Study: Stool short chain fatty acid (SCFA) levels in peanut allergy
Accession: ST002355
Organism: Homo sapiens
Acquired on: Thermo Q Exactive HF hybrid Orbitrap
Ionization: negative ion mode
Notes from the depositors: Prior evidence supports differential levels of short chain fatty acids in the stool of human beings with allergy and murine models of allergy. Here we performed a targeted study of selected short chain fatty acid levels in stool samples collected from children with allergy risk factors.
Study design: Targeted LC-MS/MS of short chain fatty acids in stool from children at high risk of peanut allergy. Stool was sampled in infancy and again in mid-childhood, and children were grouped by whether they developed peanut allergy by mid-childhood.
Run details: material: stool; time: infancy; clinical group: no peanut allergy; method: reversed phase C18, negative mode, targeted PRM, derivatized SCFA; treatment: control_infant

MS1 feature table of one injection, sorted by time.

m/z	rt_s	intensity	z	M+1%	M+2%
168.9056	256	6.7e3	-	-	-
438.8747	256	6.1e3	-	-	-
341.9062	256	6.0e3	-	-	-
223.9023	256	1.4e4	-	-	-
341.8665	256	7.4e3	-	-	-
360.9749	256	6.6e3	-	-	-
407.8729	256	1.2e4	-	-	-
209.9291	256	9.2e3	-	-	-
283.9547	256	6.5e3	-	-	-
182.9456	257	9.1e3	-	-	-
169.9070	257	5.9e3	-	-	-
334.9119	257	2.8e4	-	-	-
166.9261	257	9.2e3	-	-	-
312.9359	257	9.1e3	-	-	-
345.8947	257	6.8e3	-	-	-
197.0429	257	9.4e3	-	-	-
154.9229	257	8.4e3	-	-	-
240.9030	257	7.5e3	-	-	-
174.9142	257	2.5e4	-	-	-
235.8620	257	2.3e4	-	-	-
219.9312	257	1.8e4	-	-	-
180.9293	257	1.2e4	-	-	-
215.9265	257	6.5e3	-	-	-
320.9042	258	2.0e4	-	-	-
339.9122	258	1.7e4	-	-	-
164.8949	258	9.6e3	-	-	-
155.0307	258	8.6e3	-	-	-
332.8973	258	7.7e3	-	-	-
345.8649	258	7.2e3	-	-	-
271.9023	258	7.0e3	-	-	-
185.1179	258	5.8e3	-	-	-
360.8970	258	5.6e3	-	-	-
281.8553	258	8.8e3	-	-	-
184.8968	258	8.4e3	-	-	-
247.8850	258	7.8e3	-	-	-
342.8556	258	7.6e3	-	-	-
303.9324	258	7.4e3	-	-	-
188.9488	258	7.4e3	-	-	-
210.9370	258	7.3e3	-	-	-
278.9715	258	5.9e3	-	-	-
224.9135	258	1.4e4	-	-	-
436.8782	258	1.0e4	-	-	-
231.8713	258	8.3e3	-	-	-
226.8990	258	8.2e3	-	-	-
169.0864	258	7.2e3	-	-	-
329.9078	258	7.1e3	-	-	-
365.8497	258	6.6e3	-	-	-
301.9348	259	2.2e4	-	-	-
369.9224	259	1.3e4	-	-	-
223.9021	259	1.3e4	-	-	-
165.0187	259	6.6e3	-	-	-
199.0585	259	1.2e4	-	-	-
309.8948	259	7.8e3	-	-	-
215.9048	259	6.9e3	-	-	-
169.8332	259	6.7e3	-	-	-
202.9608	259	1.1e4	-	-	-
423.8500	259	7.3e3	-	-	-
298.1049	259	1.4e4	-	-	-
363.8894	259	1.0e4	-	-	-
411.8556	259	8.5e3	-	-	-
199.0973	259	6.6e3	-	-	-
214.1074	259	5.3e3	-	-	-
199.9394	260	1.3e4	-	-	-
287.9131	260	9.8e3	-	-	-
161.8934	260	9.3e3	-	-	-
185.0427	260	6.2e3	-	-	-
184.0246	260	5.9e3	-	-	-
353.8573	260	1.2e4	-	-	-
166.0137	260	1.0e4	-	-	-
305.8611	260	7.4e3	-	-	-
187.9340	260	7.0e3	-	-	-
287.9192	260	8.3e3	-	-	-
327.8603	260	6.1e3	-	-	-
332.9327	260	8.5e3	-	-	-
240.9248	260	8.1e3	-	-	-
319.8896	260	8.1e3	-	-	-
266.8732	260	7.5e3	-	-	-
159.8594	260	6.6e3	-	-	-
435.8948	260	6.4e3	-	-	-
290.9716	260	5.1e3	-	-	-
195.9273	261	7.0e3	-	-	-
192.8901	261	6.6e3	-	-	-
297.8277	261	6.0e3	-	-	-
190.9750	261	5.4e3	-	-	-
272.9547	261	1.1e4	-	-	-
190.9043	261	8.2e3	-	-	-
182.9456	261	7.6e3	-	-	-
214.9704	261	6.3e3	-	-	-
442.8949	261	5.9e3	-	-	-
174.9969	261	2.5e4	-	-	-
211.9143	261	8.5e3	-	-	-
394.8426	261	7.1e3	-	-	-
250.8844	261	6.8e3	-	-	-
354.8360	261	6.0e3	-	-	-
235.9909	261	2.2e4	-	-	-
207.9844	261	1.3e4	-	-	-
181.0160	261	1.3e4	-	-	-
316.9066	261	1.2e4	-	-	-
383.8521	261	1.1e4	-	-	-
154.9275	261	8.4e3	-	-	-
228.9636	261	8.4e3	-	-	-
219.8454	261	7.6e3	-	-	-
318.9527	261	5.7e3	-	-	-
316.8879	262	1.5e4	-	-	-
362.9417	262	7.8e3	-	-	-
203.8442	262	6.4e3	-	-	-
237.8881	262	6.3e3	-	-	-
445.8460	262	5.4e3	-	-	-
210.9835	262	1.4e4	-	-	-
411.8556	262	8.3e3	-	-	-
389.8924	262	7.4e3	-	-	-
303.9325	262	6.7e3	-	-	-
211.9080	262	6.3e3	-	-	-
154.9180	262	2.4e4	-	-	-
180.8126	262	1.1e4	-	-	-
166.0138	262	9.0e3	-	-	-
175.9413	262	6.5e3	-	-	-
243.0111	262	6.2e3	-	-	-
353.8572	263	1.0e4	-	-	-
182.9881	263	7.4e3	-	-	-
297.9251	263	6.2e3	-	-	-
278.9715	263	8.7e3	-	-	-
199.8993	263	2.9e4	-	-	-
174.9141	263	2.4e4	-	-	-
235.8615	263	2.1e4	-	-	-
276.9226	263	1.1e4	-	-	-
297.8277	263	7.0e3	-	-	-
391.8887	263	6.8e3	-	-	-
192.8901	263	6.1e3	-	-	-
285.1712	264	1.4e4	-	-	-
180.9291	264	1.2e4	-	-	-
226.9001	264	1.0e4	-	-	-
264.9289	264	7.4e3	-	-	-
284.9548	264	6.7e3	-	-	-
283.9473	264	1.5e4	-	-	-
366.9314	264	6.9e3	-	-	-
198.9220	264	6.8e3	-	-	-
223.9181	264	6.7e3	-	-	-
288.9151	264	5.7e3	-	-	-
288.9015	264	5.4e3	-	-	-
242.8761	264	6.2e3	-	-	-
301.0311	265	1.0e4	-	-	-
254.9419	265	9.6e3	-	-	-
237.8977	265	8.6e3	-	-	-
155.8734	265	7.2e3	-	-	-
240.9030	265	8.6e3	-	-	-
423.8438	265	8.2e3	-	-	-
277.9370	265	6.7e3	-	-	-
309.8948	265	6.3e3	-	-	-
489.8720	265	9.6e3	-	-	-
191.1074	265	8.9e3	-	-	-
259.9195	265	8.2e3	-	-	-
287.9192	265	7.6e3	-	-	-
283.9546	265	5.7e3	-	-	-
154.9230	265	5.5e3	-	-	-
211.9080	265	5.3e3	-	-	-
166.0129	265	9.6e3	-	-	-
154.9275	265	7.0e3	-	-	-
322.8637	265	5.3e3	-	-	-
215.9264	266	6.7e3	-	-	-
310.1051	266	1.5e4	-	-	-
216.9666	266	1.4e4	-	-	-
354.8967	266	9.5e3	-	-	-
169.0864	266	8.5e3	-	-	-
181.8972	266	5.9e3	-	-	-
347.9427	266	5.0e3	-	-	-
242.8875	266	6.9e3	-	-	-
288.9016	266	5.2e3	-	-	-
226.9276	266	1.2e4	-	-	-
363.8894	266	7.2e3	-	-	-
290.9717	266	5.6e3	-	-	-
165.0187	267	8.3e3	-	-	-
360.9750	267	7.3e3	-	-	-
384.8629	267	6.2e3	-	-	-
228.9637	267	5.5e3	-	-	-
324.9431	267	5.4e3	-	-	-
235.9906	267	2.1e4	-	-	-
155.0706	267	7.2e3	-	-	-
210.9301	267	5.8e3	-	-	-
332.9326	267	7.8e3	-	-	-
356.9415	267	5.4e3	-	-	-
286.9703	268	2.9e4	-	-	-
174.9966	268	2.4e4	-	-	-
305.9181	268	2.1e4	-	-	-
192.8901	268	7.9e3	-	-	-
422.9457	268	7.6e3	-	-	-
198.0791	268	5.8e3	-	-	-
294.9857	268	1.6e4	-	-	-
232.7641	268	1.0e4	-	-	-
228.9942	268	8.5e3	-	-	-
401.8834	268	7.2e3	-	-	-
174.8868	268	6.9e3	-	-	-
175.9413	268	6.6e3	-	-	-
168.9197	268	5.4e3	-	-	-
255.9222	268	5.3e3	-	-	-
359.1369	268	2.8e4	-	-	-
184.9183	268	2.0e4	-	-	-
181.9372	268	1.5e4	-	-	-
166.0137	268	9.9e3	-	-	-
222.9062	268	8.7e3	-	-	-
